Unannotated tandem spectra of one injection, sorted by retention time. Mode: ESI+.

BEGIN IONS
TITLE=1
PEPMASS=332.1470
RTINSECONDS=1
77.0334 33
105.0289 655
106.0343 37
149.0563 999
150.0587 125
END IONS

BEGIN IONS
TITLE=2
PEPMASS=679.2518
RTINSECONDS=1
164.0767 31
337.1015 409
338.1103 55
365.1349 999
366.1369 297
END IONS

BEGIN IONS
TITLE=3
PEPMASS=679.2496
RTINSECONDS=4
337.1023 507
338.1078 76
365.1329 999
366.1333 152
367.1367 34
END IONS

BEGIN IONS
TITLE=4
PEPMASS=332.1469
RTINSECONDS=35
105.0294 766
106.0336 77
149.0561 999
150.0593 110
END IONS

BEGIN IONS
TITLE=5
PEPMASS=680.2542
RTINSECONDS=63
337.1022 547
338.1034 112
365.1340 999
366.1378 256
END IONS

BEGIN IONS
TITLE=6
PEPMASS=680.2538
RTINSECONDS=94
337.1021 430
338.1070 147
365.1317 999
366.1381 166
367.1402 32
END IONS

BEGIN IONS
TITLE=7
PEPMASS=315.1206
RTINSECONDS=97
77.0345 36
105.0295 999
106.0324 122
149.0561 944
150.0598 74
END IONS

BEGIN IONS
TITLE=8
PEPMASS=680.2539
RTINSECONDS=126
337.1042 649
338.1064 68
339.1082 66
365.1350 999
366.1379 260
367.1397 80
END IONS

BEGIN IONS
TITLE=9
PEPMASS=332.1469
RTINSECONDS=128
105.0293 798
106.0312 54
149.0573 999
150.0598 179
END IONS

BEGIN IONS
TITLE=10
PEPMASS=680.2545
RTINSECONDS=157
337.1035 411
338.1068 56
365.1336 999
366.1365 225
367.1401 42
END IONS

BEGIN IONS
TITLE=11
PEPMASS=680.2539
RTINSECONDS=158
337.1039 540
338.1086 90
365.1342 999
366.1372 244
367.1424 35
END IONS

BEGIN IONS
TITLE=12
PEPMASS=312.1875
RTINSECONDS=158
80.0469 132
100.0753 103
105.0301 941
110.0526 87
110.0740 121
126.0476 75
128.9833 81
135.0602 71
138.0149 68
149.0553 999
152.0525 85
181.1313 85
182.1122 76
188.0371 74
210.9803 74
216.0214 75
217.0047 75
221.0696 72
236.0067 89
245.0572 81
245.9987 71
265.1924 69
END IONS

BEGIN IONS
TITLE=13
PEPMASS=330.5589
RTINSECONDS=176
105.0289 206
134.0550 50
149.0564 999
150.0601 73
162.0518 646
163.0518 53
202.0150 40
208.0561 167
224.0193 40
238.0356 116
246.0043 85
254.0308 63
256.0437 55
264.0173 192
282.0266 331
283.0318 51
300.0366 122
END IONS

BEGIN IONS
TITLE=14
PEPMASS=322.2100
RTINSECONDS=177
117.0561 67
130.0602 92
133.0784 81
134.0565 177
144.0413 154
144.0746 84
151.1156 132
162.0515 999
164.0572 91
194.0649 85
204.0485 153
205.0476 67
207.1098 72
208.0616 63
220.0432 179
222.0541 184
240.0747 120
241.0766 61
254.0301 67
266.0492 66
278.2216 137
282.0275 85
END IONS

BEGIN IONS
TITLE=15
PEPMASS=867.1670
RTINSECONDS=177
208.0597 87
230.0411 36
453.0600 999
454.0623 240
455.0630 79
471.0706 770
472.0762 200
473.0728 37
660.1187 82
661.1081 37
698.0509 94
END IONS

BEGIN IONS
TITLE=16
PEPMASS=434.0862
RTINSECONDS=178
162.0520 300
163.0543 33
190.0470 113
208.0577 295
209.0606 55
230.0403 999
246.0050 52
264.0163 83
282.0248 225
300.0363 68
END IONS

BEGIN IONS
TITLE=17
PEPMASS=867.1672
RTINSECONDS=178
453.0598 999
454.0588 170
455.0605 74
471.0695 514
472.0711 168
END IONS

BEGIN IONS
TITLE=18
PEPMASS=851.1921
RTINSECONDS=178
230.0393 148
437.0816 999
438.0827 455
439.0802 209
440.0829 33
455.1007 91
457.0890 38
END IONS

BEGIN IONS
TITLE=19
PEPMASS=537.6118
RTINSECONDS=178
149.0528 47
162.0505 426
163.0571 43
190.0477 361
191.0475 32
208.0580 999
209.0614 102
246.0037 44
282.0282 144
300.0323 40
331.1322 38
337.1039 69
437.0852 61
440.2524 51
453.0583 815
454.0592 130
455.0595 47
471.0695 460
472.0757 98
473.0783 37
END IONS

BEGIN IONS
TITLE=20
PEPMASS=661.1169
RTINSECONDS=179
162.0529 96
163.0558 35
190.0476 53
208.0604 124
233.0842 36
246.0013 99
255.0038 35
260.1576 42
264.0143 141
273.0276 36
282.0252 523
283.0288 119
300.0351 203
348.1127 34
349.0354 36
352.1307 41
389.1108 32
453.0577 999
454.0698 197
457.1043 50
471.0712 355
472.0692 96
END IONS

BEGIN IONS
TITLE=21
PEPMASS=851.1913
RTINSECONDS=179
208.0582 36
230.0377 35
437.0802 999
438.0862 387
439.0852 206
440.0853 52
455.0955 30
457.0738 33
END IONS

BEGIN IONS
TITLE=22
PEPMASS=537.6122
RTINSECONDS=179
149.0551 198
162.0514 739
166.0473 97
190.0422 131
208.0578 999
275.1288 111
282.0215 108
283.1423 140
284.1646 99
331.0800 127
332.0929 97
334.0863 102
337.1006 320
351.0951 136
377.1346 116
424.2179 278
425.2260 92
437.0816 357
439.0934 143
440.2478 243
453.0600 962
471.0659 533
END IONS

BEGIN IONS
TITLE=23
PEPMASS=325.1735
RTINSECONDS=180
82.0584 57
86.0506 65
95.0536 57
107.0529 206
108.0430 92
137.0168 60
144.0401 113
153.0689 72
162.0511 182
163.0522 70
184.1310 66
189.0969 301
190.0951 87
195.0593 59
207.1095 999
208.0579 68
225.0732 77
234.0971 57
237.0948 61
254.0463 60
282.0346 155
325.1754 261
END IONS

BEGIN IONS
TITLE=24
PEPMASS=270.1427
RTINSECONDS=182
100.0701 968
110.0728 999
118.0627 469
122.0177 565
125.0990 491
131.0811 513
134.0114 495
134.0928 701
137.1067 649
152.0654 675
153.0706 758
162.0546 605
168.1342 749
179.1281 513
187.0727 570
188.0341 771
191.0154 469
204.0051 530
206.0482 693
208.0859 513
209.1414 469
226.0505 552
END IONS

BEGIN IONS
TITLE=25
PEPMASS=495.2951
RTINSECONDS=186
84.0813 90
100.0748 116
110.0670 94
120.0507 79
151.0434 94
155.1162 126
157.0708 101
195.1120 67
213.1151 75
217.0675 68
225.0880 97
229.2023 89
236.0890 90
264.1167 77
421.2155 145
422.2185 76
423.1681 69
452.2516 118
456.7422 90
466.2659 240
478.2600 79
495.2961 999
END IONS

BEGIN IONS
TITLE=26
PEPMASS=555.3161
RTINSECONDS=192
100.0714 314
146.0561 253
179.0496 98
183.1481 115
190.0963 90
201.1176 106
261.1391 88
263.0923 100
267.0991 98
277.1493 86
331.0748 106
337.0973 222
338.1060 133
361.6671 99
364.1517 114
365.1331 999
421.2270 98
519.2978 121
537.3071 740
538.3109 206
539.3063 107
555.3160 522
END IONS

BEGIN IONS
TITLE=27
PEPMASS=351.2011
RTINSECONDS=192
95.0570 105
114.0345 122
116.0447 141
123.0502 276
130.0625 139
135.0609 84
137.0556 98
144.0433 122
146.0553 165
157.0729 85
158.0751 86
162.0511 999
163.0564 174
180.0811 76
188.1450 67
202.0093 150
207.0911 110
217.0860 68
248.0196 154
250.0658 69
266.0345 89
334.0766 69
END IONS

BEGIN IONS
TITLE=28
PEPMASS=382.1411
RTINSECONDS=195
84.0791 104
95.0802 204
106.0613 267
118.0605 149
119.0665 97
142.0741 100
146.0559 999
149.0603 156
152.0716 114
153.0646 128
160.0398 216
174.0463 128
178.0789 122
192.0605 131
193.0754 96
196.0387 134
200.0878 98
211.1444 136
217.0679 103
225.0591 127
281.1354 142
336.1905 96
END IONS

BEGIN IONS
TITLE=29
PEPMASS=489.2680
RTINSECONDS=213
116.0659 302
120.0785 158
171.1436 126
173.0744 107
173.1261 86
187.1430 89
199.1394 999
209.0913 100
209.1592 84
227.1348 378
247.0830 85
247.1060 122
263.1386 94
281.1555 92
330.1023 116
355.1108 86
363.1513 83
373.0561 89
376.1854 128
382.1509 98
400.6563 92
456.6761 87
END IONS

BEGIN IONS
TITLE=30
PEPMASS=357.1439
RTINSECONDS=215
77.0358 104
96.0706 110
101.0599 92
105.0295 999
112.0691 87
130.0635 129
151.1233 92
156.0561 75
163.0200 88
163.0718 384
163.1236 80
170.0232 79
179.1376 93
183.1113 120
205.0617 90
211.1102 82
227.0494 114
254.1696 82
267.1697 84
315.0557 80
322.2321 83
331.2159 96
END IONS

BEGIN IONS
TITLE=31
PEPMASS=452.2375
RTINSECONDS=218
100.0705 149
107.0961 70
116.0682 65
146.0765 999
151.0845 63
163.0350 83
163.1223 82
197.1217 73
213.1594 65
225.0691 65
242.0212 66
246.0713 80
259.1600 198
260.1647 105
272.8360 63
289.1351 83
309.1862 76
329.1540 65
337.1087 116
401.0611 69
406.1402 99
419.2370 66
END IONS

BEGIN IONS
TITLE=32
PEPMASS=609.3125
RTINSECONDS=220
110.0563 160
116.0657 236
187.1435 219
188.0856 224
206.0999 567
211.1366 169
221.1244 285
249.1236 252
263.1377 999
265.1516 870
283.1613 344
293.1431 610
295.1476 195
301.1747 272
311.1544 193
319.1805 294
329.1737 206
337.1064 432
338.1071 170
347.1775 326
365.1357 513
440.2062 193
END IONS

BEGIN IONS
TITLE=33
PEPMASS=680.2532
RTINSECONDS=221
337.1024 605
338.1057 88
365.1345 999
366.1388 208
367.1397 40
END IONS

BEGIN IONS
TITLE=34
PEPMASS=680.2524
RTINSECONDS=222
337.1008 467
338.1060 85
365.1330 999
366.1364 215
367.1399 49
END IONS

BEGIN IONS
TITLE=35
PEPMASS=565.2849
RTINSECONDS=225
120.0737 72
138.1264 88
147.1137 85
191.0871 77
192.0773 72
215.1304 103
237.1210 72
237.1569 75
243.1119 80
263.1417 115
275.1520 108
298.1106 80
303.1555 159
311.1553 75
337.1034 999
338.1111 204
365.1381 133
367.1649 84
449.1530 93
477.2527 82
478.9555 75
549.3000 72
END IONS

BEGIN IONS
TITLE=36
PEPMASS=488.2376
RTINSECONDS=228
108.0381 236
116.0647 135
120.0759 273
122.0565 147
126.0518 171
132.0789 80
138.0511 277
145.0564 92
163.0754 96
166.0461 999
166.0786 129
170.1117 122
173.0743 195
180.1001 82
181.1029 117
183.0528 102
205.0352 86
235.1202 80
263.1439 87
277.1598 88
295.1660 95
488.2335 151
END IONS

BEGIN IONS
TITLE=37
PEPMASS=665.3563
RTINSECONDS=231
96.0773 113
120.0778 265
196.1282 151
219.1085 167
220.1354 126
221.0847 175
227.1155 127
237.1544 142
264.0523 134
337.1009 495
349.1520 177
351.1743 121
353.0760 135
406.1953 120
422.1122 132
464.1796 118
524.2775 137
549.7940 119
610.2855 135
648.3273 152
663.2950 130
665.3534 999
END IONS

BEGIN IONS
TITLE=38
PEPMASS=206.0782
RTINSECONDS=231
89.0355 32
91.0476 48
101.0335 41
104.0448 103
117.0544 72
118.0631 81
119.0633 45
128.0459 999
129.0474 112
132.0394 187
137.0428 35
146.0565 839
147.0645 49
END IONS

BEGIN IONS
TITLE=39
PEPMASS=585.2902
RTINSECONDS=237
109.0625 111
110.0984 106
126.0529 122
136.0349 92
138.0518 259
166.0477 999
167.0482 151
209.1134 104
256.1026 88
266.0169 85
269.1454 91
278.1548 105
279.1278 85
295.1661 495
296.1719 162
326.1293 114
337.0993 149
347.1341 125
363.1803 98
506.2974 91
541.2683 347
585.2943 325
END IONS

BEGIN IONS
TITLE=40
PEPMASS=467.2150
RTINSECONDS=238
91.0453 54
116.0667 54
150.0512 62
151.1056 61
173.0572 103
175.0376 58
192.1155 68
202.0889 68
214.1424 73
240.1373 75
254.0926 62
262.1185 55
276.1891 55
296.1792 95
310.1405 59
314.0865 70
352.1478 55
381.1269 54
395.1753 71
412.1517 54
442.2259 59
467.2147 999
END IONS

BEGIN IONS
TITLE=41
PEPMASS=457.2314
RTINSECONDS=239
107.0446 119
116.0671 77
126.0877 213
136.0380 117
144.0975 136
145.0987 124
195.0733 73
201.0507 79
206.1135 999
208.1174 76
223.0971 75
272.1163 80
291.1706 91
292.1483 143
293.0634 71
303.0582 115
309.1729 96
311.1701 105
359.2090 74
381.2516 72
391.2593 82
393.7098 81
END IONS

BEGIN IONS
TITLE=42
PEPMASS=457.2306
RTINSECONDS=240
107.0436 256
116.0653 185
120.0778 160
124.0048 129
126.0847 414
130.0817 100
144.0977 237
150.0513 110
181.0992 171
202.0546 117
206.1146 999
207.1142 158
220.1036 102
252.0821 108
280.1286 107
291.1701 130
292.1482 209
293.1499 110
309.1761 416
310.1805 218
383.1703 102
409.2291 102
END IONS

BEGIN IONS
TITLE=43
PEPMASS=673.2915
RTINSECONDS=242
93.0409 88
121.0282 96
149.0560 279
150.0568 107
163.0715 999
164.0747 175
177.0524 89
201.0819 92
257.1860 94
343.1624 320
344.1696 531
369.2253 104
375.1146 86
432.6749 90
469.2507 225
519.7538 173
527.2690 96
548.1927 100
549.2046 102
622.3438 111
627.1611 114
673.2875 417
END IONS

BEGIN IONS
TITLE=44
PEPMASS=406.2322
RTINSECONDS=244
86.0915 367
100.0705 820
112.1085 615
112.1436 100
120.0783 101
124.1080 175
126.1229 304
127.0838 130
142.1194 151
145.0973 113
161.0596 85
166.0840 116
169.1293 999
195.1462 122
197.1203 99
213.1580 972
214.1612 133
220.1296 87
242.0074 87
295.0643 106
305.1901 159
315.2272 114
END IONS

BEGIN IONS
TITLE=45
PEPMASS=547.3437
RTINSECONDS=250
116.0640 133
116.0874 84
130.0628 74
178.0825 799
178.1198 999
179.0863 195
179.1242 118
181.1310 69
187.1440 112
229.1472 101
291.1676 350
291.2042 302
292.2036 83
319.1651 177
319.2036 163
328.1039 75
337.1022 628
338.1024 77
383.1298 74
388.2143 75
503.2752 69
545.2520 88
END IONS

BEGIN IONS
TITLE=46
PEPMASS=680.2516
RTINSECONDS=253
337.1028 443
338.1080 102
365.1338 999
366.1379 209
367.1384 53
END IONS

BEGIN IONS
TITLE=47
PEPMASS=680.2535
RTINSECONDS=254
337.1028 578
338.1047 100
365.1327 999
366.1391 217
367.1404 36
END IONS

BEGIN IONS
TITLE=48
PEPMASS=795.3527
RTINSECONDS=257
150.0932 45
153.0519 44
187.0369 80
220.1322 84
237.1575 66
295.0595 288
296.0599 77
301.1107 45
337.1061 52
371.1110 43
397.2320 46
411.1506 196
412.1591 146
449.1585 60
450.1708 52
479.1500 58
484.2365 70
531.2108 202
559.1627 85
559.2060 999
560.2064 472
561.2025 63
END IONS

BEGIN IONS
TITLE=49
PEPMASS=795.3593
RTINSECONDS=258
201.1200 52
220.1299 60
237.1569 180
295.0555 104
302.1156 56
310.1506 51
337.0973 75
369.1344 67
381.0836 55
388.0881 52
394.1253 78
398.1524 83
411.1557 337
412.1574 193
421.2563 57
531.2183 149
559.2043 999
560.2059 248
561.2084 175
600.2115 53
777.8124 62
795.3570 150
END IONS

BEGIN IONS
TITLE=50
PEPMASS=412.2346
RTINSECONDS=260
93.0631 78
101.0211 50
101.0647 49
109.0595 48
117.0282 130
130.0637 62
145.0244 684
147.0409 623
148.0467 111
149.0571 165
173.1274 66
177.0505 999
178.0539 70
211.0621 45
229.1117 60
229.1333 46
235.1385 64
258.1048 56
265.1375 47
280.2258 57
294.1493 49
311.0070 47
END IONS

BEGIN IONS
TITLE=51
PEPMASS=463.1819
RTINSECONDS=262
121.0810 80
121.1011 81
124.0711 92
132.0768 106
145.0624 87
169.1037 127
180.0984 85
190.0597 79
201.1212 95
223.0633 83
225.0574 81
227.0555 108
245.0628 88
263.1313 81
263.1592 81
297.1063 89
303.1107 107
316.1030 83
377.2351 117
408.1062 86
449.1721 99
463.1831 999
END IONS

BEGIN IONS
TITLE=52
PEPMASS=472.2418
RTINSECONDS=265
86.0903 105
105.0667 82
118.0619 79
145.0258 110
145.0992 111
149.0881 85
168.0596 135
179.0651 168
180.0984 999
181.1006 265
187.1477 78
204.1046 79
213.1297 83
263.1363 98
273.0753 96
281.1842 85
283.0249 79
303.1713 286
345.1457 83
347.1538 151
371.1476 82
410.1189 85
END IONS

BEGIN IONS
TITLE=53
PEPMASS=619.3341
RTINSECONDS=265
120.0781 111
132.0770 105
140.1116 85
177.0480 132
217.0867 74
229.1482 183
250.1056 999
265.1547 79
284.1552 86
302.1460 89
305.1402 142
313.1796 81
332.6917 85
337.1008 260
337.2198 79
338.1027 89
359.1506 77
363.1870 331
364.1942 211
365.1267 102
504.2542 137
616.3198 91
END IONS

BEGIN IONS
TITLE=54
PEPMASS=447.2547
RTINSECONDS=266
84.0752 83
124.0765 130
130.0610 190
130.0797 85
131.0621 85
147.1110 128
217.1186 83
220.1285 137
239.1769 79
254.1956 78
267.0507 79
273.1500 90
275.1046 92
296.2162 78
313.1346 82
362.1778 82
375.1644 90
375.2314 999
376.2362 167
380.2257 80
389.2505 77
447.2581 620
END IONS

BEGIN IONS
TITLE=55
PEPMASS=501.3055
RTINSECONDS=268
93.0428 37
98.0896 192
110.0653 44
116.0651 115
132.0791 90
134.0914 186
147.1104 42
148.1093 34
151.0345 39
151.1084 46
180.0967 36
213.1229 37
217.1250 34
217.1660 319
218.1691 61
229.1535 35
245.1283 62
245.1627 999
246.1623 126
273.1562 418
274.1587 43
359.2468 37
END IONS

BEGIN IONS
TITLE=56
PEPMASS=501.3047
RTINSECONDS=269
86.0938 43
86.1088 39
98.0927 128
120.0770 52
131.0854 39
132.0754 98
134.0888 122
156.0849 46
175.1186 45
185.1305 51
189.0853 49
217.1672 679
218.1716 58
228.0464 70
229.1558 79
245.1624 999
246.1630 95
273.1566 453
274.1599 89
281.0431 38
357.1874 58
370.2253 42
END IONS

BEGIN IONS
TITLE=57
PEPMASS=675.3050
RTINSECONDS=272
149.0544 215
163.0729 318
164.0730 37
166.1483 32
171.1067 32
180.0981 287
181.1012 36
333.1739 38
335.1867 71
337.1010 650
365.1316 999
366.1404 31
383.1265 335
384.1208 79
385.1236 40
406.1198 33
470.2632 59
673.3246 42
673.3672 36
675.3105 55
END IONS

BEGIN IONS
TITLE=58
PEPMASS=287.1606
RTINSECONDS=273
91.0474 62
105.0632 56
123.0272 56
123.0918 60
128.0583 86
131.0853 110
132.0303 94
132.9761 56
149.0706 64
157.0662 109
160.0474 63
168.0699 75
171.0787 620
172.0833 999
179.1498 68
194.0492 54
215.0373 81
225.1212 61
240.0660 60
272.1443 110
273.1456 85
283.1815 62
END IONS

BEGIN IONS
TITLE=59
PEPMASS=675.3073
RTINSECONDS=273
149.0555 90
163.0709 313
164.0730 43
180.0979 162
337.1036 505
338.1094 38
343.1499 44
365.1333 999
383.1234 220
384.1273 56
470.2545 34
471.2608 36
583.2917 34
END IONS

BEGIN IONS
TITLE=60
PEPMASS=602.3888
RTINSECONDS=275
149.0564 222
166.0804 108
168.0630 100
173.1232 92
185.0973 98
199.1791 140
200.0852 121
213.1246 118
227.0986 271
227.1726 320
231.0605 102
251.1353 109
263.1375 999
264.1399 124
295.1651 163
296.1638 98
313.1742 964
314.1763 149
337.1094 120
341.1676 316
365.1357 118
587.2579 103
END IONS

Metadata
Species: Mus musculus
Acquired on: maXis
Run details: strain: C57BL/6NHsd; material: feces
Study: Letrozole Treated Mice Fecal Metabolome
